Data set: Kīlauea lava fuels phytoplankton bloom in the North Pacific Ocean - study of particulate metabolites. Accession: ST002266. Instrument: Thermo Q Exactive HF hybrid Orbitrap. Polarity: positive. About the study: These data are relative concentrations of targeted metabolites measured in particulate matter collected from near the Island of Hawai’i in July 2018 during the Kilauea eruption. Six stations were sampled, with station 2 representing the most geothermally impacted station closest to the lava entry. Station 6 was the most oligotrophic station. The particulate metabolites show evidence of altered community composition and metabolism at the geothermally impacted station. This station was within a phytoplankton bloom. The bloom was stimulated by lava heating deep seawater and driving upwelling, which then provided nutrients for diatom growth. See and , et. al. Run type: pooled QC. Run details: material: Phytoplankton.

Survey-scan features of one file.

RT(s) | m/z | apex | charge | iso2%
143 | 146.0933 | 2.0e5 | - | -
143 | 111.5411 | 1.2e5 | - | -
143 | 229.0726 | 5.7e4 | - | -
143 | 113.0171 | 4.4e4 | - | -
143 | 135.9702 | 4.1e4 | - | -
143 | 209.9873 | 3.7e4 | - | -
143 | 160.9871 | 3.2e4 | - | -
143 | 111.5216 | 5.3e4 | - | -
143 | 108.5179 | 4.8e4 | - | -
143 | 104.0091 | 3.7e4 | - | -
143 | 90.5075 | 3.3e4 | - | -
143 | 149.9560 | 3.0e4 | - | -
144 | 160.1332 | 1.5e5 | - | -
144 | 151.0915 | 1.3e5 | - | -
144 | 148.0110 | 1.2e5 | - | -
144 | 197.0971 | 1.0e5 | - | -
144 | 142.1228 | 8.7e4 | - | -
144 | 99.0141 | 1.0e5 | - | -
144 | 213.9246 | 9.8e4 | - | -
144 | 101.5280 | 3.6e4 | - | -
144 | 179.0864 | 3.3e4 | - | -
145 | 169.9976 | 7.0e4 | - | -
146 | 119.0361 | 3.3e4 | - | -
146 | 295.1653 | 5.0e4 | - | -
146 | 276.9132 | 3.1e4 | - | -
146 | 154.0362 | 3.0e4 | - | -
147 | 166.9908 | 3.3e4 | - | -
147 | 114.0553 | 3.1e4 | - | -
148 | 190.0722 | 6.8e4 | - | -
148 | 265.1548 | 9.7e4 | - | -
148 | 99.0142 | 8.7e4 | - | -
148 | 111.5221 | 5.4e4 | - | -
148 | 199.9966 | 3.8e4 | - | -
149 | 110.5189 | 3.5e4 | - | -
149 | 319.8794 | 3.2e4 | - | -
150 | 257.0994 | 3.6e4 | - | -
150 | 272.9614 | 3.4e4 | - | -
151 | 204.9671 | 8.4e4 | - | -
151 | 217.1074 | 5.3e4 | - | -
151 | 120.0327 | 3.8e4 | - | -
